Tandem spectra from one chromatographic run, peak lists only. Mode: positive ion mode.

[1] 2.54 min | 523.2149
294.1117:100 236.1059:41 107.0481:35 400.1523:23 295.1147:22 188.0692:11 272.1519:10 401.1548:8 237.1104:6 252.1011:6 311.1349:5 271.1424:4 340.1338:4 234.0921:3 108.0509:3 296.1180:3 213.0913:2 396.2272:2 521.3160:2 430.3658:2 238.1200:2 306.1084:2

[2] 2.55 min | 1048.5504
255.2101:100 592.4424:95 430.3392:89 133.0487:87 430.3795:82 595.3676:82 273.2157:80 416.3522:70 243.1291:69 145.0467:67 142.0878:64 591.3166:64 915.6729:64 1030.5857:63 181.0478:63 295.1041:61 369.1887:61 590.0331:56 127.0403:56 509.2100:56 325.1102:55

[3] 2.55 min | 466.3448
430.3277:100 273.2202:40 431.3366:18 448.3475:14 274.2268:13 255.1914:13 255.2112:12 383.2977:12 161.1340:10 165.0940:9 432.3343:9 449.3430:8 128.0661:7 256.2176:7 430.2717:7 341.1539:7 162.1331:7 147.1144:6 129.0682:6 140.1055:5 133.0659:5 167.0691:5

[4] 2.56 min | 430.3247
430.3309:100 128.0688:13 161.1306:8 273.2208:7 255.2109:7 147.1169:3 100.0722:3 428.3168:3 412.3321:3 129.0686:2 156.1000:2 159.1125:1 133.0992:1 274.2213:1 256.2128:1 173.1306:1 162.1323:1 110.0618:1 149.1295:1 121.0993:1 199.1463:1 101.0816:1

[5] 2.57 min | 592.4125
470.2638:100 345.1797:68 344.1718:14 592.4175:12 471.2672:9 466.2332:9 300.1818:6 346.1841:6 343.1640:5 166.0844:5 299.1397:4 468.2452:3 299.1727:3 469.2547:3 467.2340:3 126.0903:2 303.1729:2 180.1010:2 574.4082:2 425.2669:2 300.1415:2 301.1868:2

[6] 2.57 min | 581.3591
578.4044:100 579.4029:92 255.2108:38 456.2839:35 560.3967:17 331.1993:16 561.3957:15 161.1318:13 256.2144:12 457.2829:11 147.1158:10 162.1321:9 159.1183:7 332.2021:6 579.3106:5 173.1351:5 152.1056:4 257.2113:4 435.2746:3 381.3094:3 164.1016:3 561.3374:3

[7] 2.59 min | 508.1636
309.0862:100 327.0948:44 291.0779:40 299.1008:36 255.0799:21 227.0795:20 281.0938:18 251.0801:14 490.1691:14 265.0539:11 292.0758:10 229.0646:10 263.0855:9 310.0891:9 416.3496:8 158.0989:7 491.1599:7 430.3289:7 213.0606:6 418.1339:6 236.0737:6 287.1299:6

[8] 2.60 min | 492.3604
474.3557:100 299.2344:48 414.3405:35 475.3602:26 396.3205:15 317.2464:14 281.2256:11 255.2097:10 159.1191:9 217.0835:8 121.0713:8 128.0698:8 156.1009:8 240.0872:7 147.0417:7 207.0655:7 182.1324:7 137.0518:7 337.2206:7 174.0961:6 318.2617:6 400.1271:6

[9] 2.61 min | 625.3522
622.0286:100 623.0313:31 540.0049:15 468.2484:9 593.3323:6 477.9907:5 558.0165:5 344.1725:4 393.9714:4 541.0092:4 469.2536:4 475.9923:3 455.9863:3 413.9764:2 331.9538:2 594.3372:2 415.9724:2 343.1655:1 478.9878:1 559.0180:1 301.1554:1 289.9429:1

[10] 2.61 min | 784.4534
784.4625:100 207.0646:62 325.1075:21 462.1912:17 255.2081:16 766.4489:14 369.1177:13 641.3333:9 351.0885:8 208.0686:8 256.2159:6 273.2174:5 767.4517:4 416.3429:4 370.1184:4 161.1335:4 642.3385:4 151.0363:4 398.3432:3 625.2460:3 326.1113:3 782.4585:3

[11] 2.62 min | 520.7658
294.1112:100 400.1511:46 236.1064:44 107.0474:28 398.2479:17 188.0704:17 340.1370:15 416.3569:13 311.1417:13 342.1467:12 520.7663:10 401.1516:10 207.0681:9 295.1144:9 272.1524:9 273.1605:8 518.2766:8 237.1077:7 108.0528:7 234.0871:7 400.0933:7 399.3348:7

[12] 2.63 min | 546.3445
156.0761:100 510.3307:43 492.3214:43 528.3431:35 110.0697:26 511.3351:14 493.3267:14 529.3474:12 337.2524:9 157.0790:7 338.2536:6 319.2392:5 474.3106:5 446.3169:4 464.3287:3 227.1405:3 209.1296:3 530.3436:3 213.1631:2 111.0768:2 295.2076:2 447.3185:2

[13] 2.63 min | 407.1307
286.0258:100 288.0237:26 318.0519:19 258.0318:19 287.0303:14 260.0284:5 320.0513:5 319.0550:3 364.0924:3 259.0359:3 230.0355:2 289.0278:2 362.0798:2 346.0824:2 314.0597:2 304.0371:1 232.0312:1 339.2187:1

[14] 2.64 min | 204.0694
167.0721:100 139.0535:65 194.0575:61 166.0639:52 195.0691:47 140.0564:45 152.0611:42 168.0576:37 168.0795:32 169.0633:28 175.0205:27 177.0580:23 200.0212:21 170.0911:18 202.0289:18 196.0714:17 149.0166:17 189.0079:17 193.0494:16 178.0580:16 188.0267:16 191.0240:14

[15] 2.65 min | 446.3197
428.3159:100 430.3297:81 429.3171:30 273.2217:24 161.1324:20 271.2046:16 431.3312:16 255.2112:14 128.0685:10 156.0995:7 287.1978:6 325.1514:5 383.2910:5 274.2244:5 162.1340:4 159.1142:4 140.1061:4 100.0742:3 147.1139:3 412.3249:3 161.0956:3 173.1324:3

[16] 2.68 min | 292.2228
274.2180:100 246.2208:24 168.1030:19 275.2205:15 176.1429:14 247.2224:12 120.0814:12 108.0770:11 163.1321:11 164.1388:10 190.1606:10 276.2234:7 150.0931:6 121.0865:5 134.0956:5 177.1460:5 169.1056:5 172.0321:4 218.1918:4 133.0913:4 168.0768:4 106.0646:4

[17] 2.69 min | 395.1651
243.0864:100 244.0936:39 288.1189:28 289.1284:14 147.0436:10 245.0956:10 119.0475:8 329.1780:5 172.0906:5 121.0691:5 207.0982:4 180.1311:4 177.0094:4 248.1163:4 325.1646:4 242.9561:4 271.1177:4 103.0971:3 243.0407:3 185.1327:3 257.1088:3

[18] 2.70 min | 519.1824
519.1895:100 473.1820:26 474.1839:14 367.1451:11 107.0485:8 374.1862:7 400.1512:6 416.3588:4 414.1570:4 261.1068:3 233.0841:3 255.2260:3 475.1969:3 211.1509:3 368.1447:3 413.1499:3 201.0495:3 179.0634:3 139.0841:3 151.0685:2 301.1742:2 262.1271:2

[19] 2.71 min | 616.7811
177.0540:100 540.0026:62 416.3484:53 107.0476:37 557.9947:36 417.3630:35 477.9812:34 178.0592:34 163.0370:33 495.2899:31 331.9534:31 122.0706:31 255.2111:30 475.9940:28 299.1356:28 114.0942:27 181.0495:26 126.1251:25 325.1125:25 86.0924:25 412.1706:24 180.1042:22

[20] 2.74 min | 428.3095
428.3155:100 128.0695:21 161.1308:12 271.1984:7 412.3224:6 159.1147:5 410.3196:5 189.1591:5 161.0917:5 100.0745:4 156.0966:4 303.1876:4 426.2297:4 209.1124:4 125.0209:4 180.1005:4 267.1711:4 107.0455:3 96.0453:3 340.1986:3 357.2755:3 123.0800:3

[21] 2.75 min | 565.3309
315.1694:100 422.2418:73 316.1732:27 423.2517:25 412.2577:24 441.2590:21 255.1476:18 547.3298:18 440.2512:14 287.1833:11 548.3293:11 300.1804:10 245.0464:9 424.2570:8 299.1821:6 442.2611:6 243.1465:6 422.1887:6 177.0555:6 123.0403:5 151.0359:5 189.0534:5

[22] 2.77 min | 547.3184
298.1674:100 422.2435:51 272.1512:32 297.1585:31 547.3251:26 299.1696:20 423.2474:18 271.1457:9 225.1390:7 283.1449:4 273.1589:4 424.2512:4 300.1713:3 255.1452:3 420.2236:3 422.1808:3 421.2287:2 126.0918:2 285.1567:2 180.1020:2 379.1954:2 213.1391:2

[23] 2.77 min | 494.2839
414.3343:100 415.3352:32 396.3271:22 416.3448:12 396.2951:8 398.3419:8 121.0648:6 274.2236:6 273.2221:5 163.0402:5 128.0611:4 175.0815:4 199.1167:4 149.0621:4 150.0966:4 121.1026:4 362.1247:4 397.3480:4 133.1065:3 368.3336:3 114.0902:3 105.0678:3

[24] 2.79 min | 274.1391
189.0544:100 115.0534:30 147.0440:27 161.0600:22 133.0642:16 123.0431:15 171.0421:15 151.0967:12 190.0623:9 143.0491:6 152.1022:6 144.0528:4 203.0998:3 129.0689:3 91.0502:3 161.1282:3 173.1082:3 172.0419:3 145.0670:3 96.0402:3

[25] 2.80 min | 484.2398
359.1595:100 331.1643:51 360.1623:24 271.1462:22 299.1386:11 152.0741:10 187.1514:9 383.3482:9 226.0875:8 281.1292:8 341.1404:8 126.0903:8 193.0799:8 149.0746:8 151.0707:7 359.1105:7 166.0919:7 308.1129:6 171.1117:6 327.1332:6 149.1180:5 129.9916:5

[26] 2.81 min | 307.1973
182.1171:100 122.0950:97 247.1811:20 164.1063:18 183.1202:13 126.0891:11 123.0985:11 180.1033:8 108.0801:3 105.0668:3 110.0964:3 248.1877:3 165.1096:2 136.1124:2 220.1293:2 181.1028:2 121.0888:2 104.0568:2 107.0737:2 207.1071:2 179.0488:2 184.1253:2

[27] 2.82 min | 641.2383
325.1064:100 351.0864:51 307.0963:31 326.1105:19 293.0829:18 201.0566:14 265.0861:12 462.1926:11 352.0882:10 602.0247:9 380.1146:8 486.1553:7 270.1127:7 308.0951:6 233.0604:6 323.0981:5 488.1755:5 297.1153:4 460.1769:4 279.1019:4 308.0651:4 177.0553:3

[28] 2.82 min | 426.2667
301.1906:100 302.1945:30 300.1791:9 272.1476:7 136.1080:5 150.0873:5 286.1659:5 241.1681:4 180.1001:4 122.0939:4 303.1997:3 227.1519:3 178.0820:3 136.0746:3 177.0593:2 244.1335:2 145.0242:2 179.0892:2 303.1675:2 302.1505:2 295.1590:2 284.1622:2

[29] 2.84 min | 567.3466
424.2602:100 300.1826:68 549.3404:42 425.2650:36 301.1878:34 299.1730:34 291.0661:29 550.3378:24 285.1569:17 257.1696:15 263.0710:15 565.3318:14 184.0735:12 180.1072:11 295.1188:10 315.1705:8 161.0600:8 422.2333:8 510.2843:7 409.1635:7 176.0929:7 258.1652:7

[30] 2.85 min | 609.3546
484.2822:100 359.1959:92 485.2814:30 180.1032:28 360.1972:15 358.1896:12 166.0858:8 303.1722:7 482.1442:6 126.0918:6 486.2702:5 361.2002:4 194.1164:4 466.2390:4 607.2927:3 577.3185:3 607.3433:3 229.0671:3 464.2151:3 484.1715:3 360.1487:3 124.0769:3

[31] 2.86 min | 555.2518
555.2592:100 553.2919:7 482.2323:6 538.2174:6 537.2468:5 211.0682:5 293.1309:5 538.2538:5 553.2452:5 349.1182:5 495.2498:5 374.1985:4 228.1298:4 512.2730:4 256.1136:4 260.1676:4 362.0943:4 269.0417:4 355.1338:4 133.0139:4 136.0888:4 145.0297:4

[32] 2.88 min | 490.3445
273.2207:100 255.2111:36 161.1318:32 135.0786:31 412.3204:27 274.2249:16 147.0793:15 443.3159:14 149.0952:14 413.3258:7 395.2942:6 383.2940:6 256.2135:6 161.0962:5 147.1158:4 444.3157:4 159.1158:4 162.1364:3 173.1312:3 472.3424:3 271.2044:3 215.1803:3

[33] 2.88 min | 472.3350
273.2209:100 161.1322:62 255.2090:54 412.3203:31 135.0791:25 147.0787:24 274.2237:23 256.2153:15 383.2921:15 149.0976:14 147.1152:13 164.1080:10 161.0929:8 395.2947:7 281.1032:7 257.0468:7 159.1158:7 178.1214:7 443.3103:6 413.3265:6 107.0820:5 414.3368:5

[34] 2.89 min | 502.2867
382.3475:100 383.3508:22 345.1407:11 384.3549:7 108.0811:3 410.2031:3 173.1310:3 257.1154:3 344.2141:3 254.0497:3 177.0280:3 126.0921:3 271.1003:3 173.0906:3 179.0636:3 146.0625:2 189.1282:2 329.1531:2 346.1600:2

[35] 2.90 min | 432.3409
414.3358:100 415.3397:28 112.0737:11 273.2203:7 161.1317:5 255.2104:5 416.3430:4 396.3260:2 124.1108:2 274.2259:1 256.2102:1 149.0931:1 107.0850:1 147.1163:1 162.1330:1

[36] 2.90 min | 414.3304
414.3354:100 112.0745:9 273.2213:8 149.0936:6 398.3443:5 161.1338:5 255.2096:4 107.0840:4 274.2160:3 105.0676:3 212.1295:3 113.0814:2 147.1172:2 232.1338:2 151.1037:2 95.0505:2 271.2013:2 84.0820:2 237.0327:2 107.0520:2 119.0444:2 243.9796:2

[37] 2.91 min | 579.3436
423.2498:100 422.2446:99 424.2559:80 436.1731:79 547.3240:28 437.1772:27 300.1824:22 454.1848:19 255.2138:18 549.3408:18 297.1614:17 316.1182:16 394.2133:16 299.1748:15 329.1838:15 577.3354:14 561.2593:14 298.1703:13 425.2595:12 304.1127:10 548.3333:9 408.2362:9

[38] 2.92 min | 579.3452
423.2499:100 422.2439:90 424.2567:31 436.1760:30 299.1753:17 547.3223:17 394.2122:15 300.1845:12 454.1837:11 437.1775:11 255.2149:11 304.1181:9 316.1185:8 548.3336:8 297.1573:7 299.1387:7 298.1662:6 425.2614:6 561.2664:6 395.2154:5 287.1294:5 429.1936:4

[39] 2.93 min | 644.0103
308.0650:100 156.0764:96 351.0853:89 602.0226:74 626.4180:70 175.0368:67 254.1484:55 608.4074:42 510.3345:42 627.4176:38 325.1107:38 352.0865:36 486.1475:34 208.1514:33 137.0581:31 363.1953:30 293.0818:25 309.0717:24 488.1856:24 184.0699:24 253.0928:23 493.3242:23

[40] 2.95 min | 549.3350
301.1906:100 424.2589:92 426.2743:73 425.2617:28 299.1749:23 300.1816:19 427.2784:18 302.1941:17 166.0860:5 428.2806:3 257.1651:3 126.0900:3 180.1015:3 136.1106:2 122.0942:2 303.1712:2 283.1806:2 124.0753:1 241.1727:1 422.2429:1 228.1608:1 303.1966:1

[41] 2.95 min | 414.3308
414.3359:100 112.0743:16 273.2213:6 161.1313:5 255.2089:5 149.0959:2 398.3463:2 140.1084:2 113.0749:2 84.0801:1 256.2103:1 396.3227:1 274.2190:1 157.1015:1 145.0988:1 373.0939:1 159.1177:1 133.0987:1 189.1606:1 208.0585:1 162.1255:1 398.3127:1

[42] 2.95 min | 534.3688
474.3558:100 299.2369:24 456.3444:19 516.3656:17 475.3641:15 317.2422:15 427.3186:15 281.2245:14 255.2119:13 196.1296:10 86.0964:9 161.1355:9 239.0983:8 194.1136:7 428.3266:7 161.0944:7 457.3410:7 197.0774:7 517.3599:7 165.0903:7 282.2283:7 518.3704:7

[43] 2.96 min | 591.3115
466.2326:100 465.2238:55 464.2139:39 332.1148:33 299.1399:32 467.2365:25 468.2495:24 344.1751:23 591.3141:22 450.2018:22 329.1445:20 468.1600:14 301.1535:14 343.1675:14 450.1555:12 448.2222:8 469.2542:7 406.2136:6 345.1846:6 421.2374:6 271.1429:5 330.0947:5

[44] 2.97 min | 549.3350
300.1826:100 299.1753:49 425.2664:20 301.1862:19 424.2589:13 426.2712:7 302.1893:2 227.1542:2 285.1592:1 427.2758:1

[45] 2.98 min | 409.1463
206.0363:100 208.0599:94 220.0519:78 238.0625:58 334.0843:55 170.0601:42 165.0094:32 294.0885:30 248.0467:30 260.0472:27 208.0377:25 377.1262:23 222.0490:20 178.0415:18 240.0615:15 232.0533:14 303.0896:13 336.0802:13 176.0338:12 288.0427:12 207.0389:11 335.0882:9

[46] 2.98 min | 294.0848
149.0139:100 220.0515:56 222.0480:43 151.0126:19 213.0777:16 184.0782:11 142.0431:11 185.0850:10 116.0606:10 115.0490:9 170.0618:9 192.0170:8 177.0123:7 156.0785:7 128.0475:7 124.0680:6 186.0862:6 178.0106:6 221.0565:6 162.0559:6 164.0216:5 169.0245:5

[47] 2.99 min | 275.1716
241.1707:100 225.1389:77 226.1466:64 227.1545:51 240.1596:47 197.1074:40 110.0592:35 212.1331:33 164.0678:29 198.1147:27 239.1525:26 211.1222:24 126.0896:17 136.0725:17 136.1101:16 125.0811:16 272.1493:15 242.1717:15 271.1397:15 238.1539:11 124.0753:9 210.1240:9

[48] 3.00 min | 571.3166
300.1821:100 466.2334:77 322.1635:55 299.1744:49 299.1400:49 321.1580:43 323.1693:43 571.3232:40 448.2534:39 447.2467:34 148.0726:32 446.2415:31 467.2355:29 425.2698:17 301.1851:16 549.3415:13 449.2594:13 550.3465:13 424.2600:12 300.1348:10 324.1777:8 277.1649:8

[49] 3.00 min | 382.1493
182.0490:100 250.1117:40 194.0496:32 251.1152:11 348.3037:10 269.0781:8 235.1413:8 382.1533:6 111.0811:5 184.0426:5 183.0359:5 138.9817:5 296.1357:5 187.1061:5 152.0564:5 335.1723:5

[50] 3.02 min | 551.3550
300.1822:100 426.2743:65 301.1887:52 299.1753:44 551.3587:38 427.2777:20 549.3438:17 425.2661:15 424.2586:9 302.1920:8 428.2798:3 227.1544:2 180.1020:2 126.0898:1 285.1609:1 241.1695:1

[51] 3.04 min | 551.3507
426.2750:100 301.1901:65 551.3585:46 427.2777:28 300.1826:22 302.1938:12 299.1750:9 428.2802:4 549.3431:3 425.2663:3 126.0891:2 166.0854:2 180.1018:2 424.2599:2 122.0953:2 303.1716:1 136.1112:1 259.1817:1

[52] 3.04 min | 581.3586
424.2587:100 422.2435:63 549.3433:52 300.1807:50 423.2533:35 299.1764:23 550.3486:22 425.2632:20 547.3309:13 257.1645:11 285.1595:9 301.1882:9 424.2009:8 329.1865:7 578.4164:7 180.1033:7 548.3235:7 426.2587:6 394.2169:6 579.3575:6 578.3901:5 551.3535:5

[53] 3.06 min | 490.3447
430.3308:100 273.2208:50 490.3520:42 412.3202:32 383.2937:30 431.3342:29 255.2104:18 161.1316:18 472.3413:15 274.2244:10 413.3226:9 384.2976:8 165.0902:5 161.0955:5 121.0636:5 178.1219:5 473.3445:4 432.3372:4 256.2137:4 147.1159:3 401.3046:3 179.1055:3

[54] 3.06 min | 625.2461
622.0288:100 623.0324:34 540.0058:16 477.9888:6 558.0165:5 393.9691:5 475.9931:4 325.1065:4 541.0089:4 455.9869:3 351.0875:3 413.9765:3 331.9513:2 415.9733:2 351.9612:2 289.9440:2 478.9910:2 307.0967:1 457.9867:1 353.9560:1 559.0205:1 269.9372:1

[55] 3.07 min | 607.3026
315.0496:100 464.2179:36 465.2256:26 316.0529:19 589.3015:17 168.1011:13 348.2036:12 301.1541:11 293.1861:10 299.1385:10 180.1001:10 466.2301:9 421.2339:8 406.2105:8 392.1958:7 590.3099:5 480.1267:5 333.1826:3 349.2117:3 405.2073:3 422.2386:3 467.2315:3

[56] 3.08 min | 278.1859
191.0850:100 218.1084:58 205.1006:51 233.1322:51 117.0684:37 203.0845:35 179.0841:35 105.0686:30 204.0917:29 155.0851:27 192.0907:27 178.0771:25 278.1896:20 91.0524:18 129.0688:15 217.1014:13 193.0992:13 234.1351:11 115.0533:10 219.1113:10 206.1039:8 141.0692:8

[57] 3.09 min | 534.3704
474.3582:100 299.2362:36 427.3213:34 475.3613:30 456.3441:27 317.2480:25 516.3695:16 281.2252:16 161.1317:11 165.0897:10 457.3487:10 300.2393:9 161.0946:8 173.1327:8 318.2502:7 428.3211:6 476.3613:6 178.1211:6 517.3706:6 147.1174:5 121.0625:5 164.1044:5

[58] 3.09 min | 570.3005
430.3302:100 273.2216:60 490.3523:54 412.3206:40 431.3334:38 383.2937:26 255.2106:25 510.2876:23 491.3514:22 161.1330:18 278.1940:14 413.3242:12 511.2957:11 274.2212:9 147.1139:9 135.0794:9 472.3433:9 570.2964:8 492.3563:8 164.1052:8 196.1275:8 473.3398:7

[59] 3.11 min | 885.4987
468.2461:100 593.3339:80 760.4308:44 343.1640:43 180.1002:38 469.2555:36 761.4325:33 883.5208:32 594.3401:31 883.4896:23 456.2544:22 155.0686:21 344.1653:17 577.1276:14 263.0876:13 215.1357:13 581.3434:12 761.5189:11 253.0769:11 578.2399:11 591.3207:11 332.1689:10

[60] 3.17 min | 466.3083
412.2848:100 337.2522:81 319.2407:69 213.1642:41 227.1427:36 209.1310:34 199.1464:29 413.2867:29 211.1485:28 227.1800:25 159.1158:21 338.2574:21 158.0811:18 320.2466:17 241.1972:17 225.1627:16 185.1307:14 229.1584:14 107.0857:14 175.1469:12 157.1024:11 241.1570:11

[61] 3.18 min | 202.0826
145.0628:100 155.0589:71 117.0677:41 127.0532:28 115.0521:21 146.0659:19 103.0524:12 156.0636:10 131.0486:5 128.0566:4 116.0591:3 91.0529:3 126.0423:3 144.0491:2 102.0491:2 132.0442:2

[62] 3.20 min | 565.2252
265.0856:100 291.0657:52 247.0753:23 266.0895:22 263.0689:22 237.0906:15 121.0617:13 402.1719:13 292.0681:11 147.0436:7 248.0815:7 171.0445:7 219.0793:6 403.1711:4 164.0672:4 223.0780:4 428.1451:4 267.0888:3 563.3557:3 209.0921:3 563.3171:3 238.0941:2

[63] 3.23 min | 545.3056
420.2274:100 421.2292:35 253.1331:28 300.1851:27 422.2425:26 404.1881:23 274.1440:19 543.3208:19 147.0394:14 419.2165:14 255.1832:13 192.1144:13 145.0993:12 159.0829:12 209.0764:12 405.2020:11 406.2080:11 267.1261:11 297.1246:11 153.0529:10 202.1068:10 285.1722:10

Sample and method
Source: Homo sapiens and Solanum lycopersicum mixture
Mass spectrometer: maXis
Material: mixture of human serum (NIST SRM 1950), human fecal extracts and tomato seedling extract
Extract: 70/30 methanol/water, SPE Oasis HLB
Serum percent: 0
Data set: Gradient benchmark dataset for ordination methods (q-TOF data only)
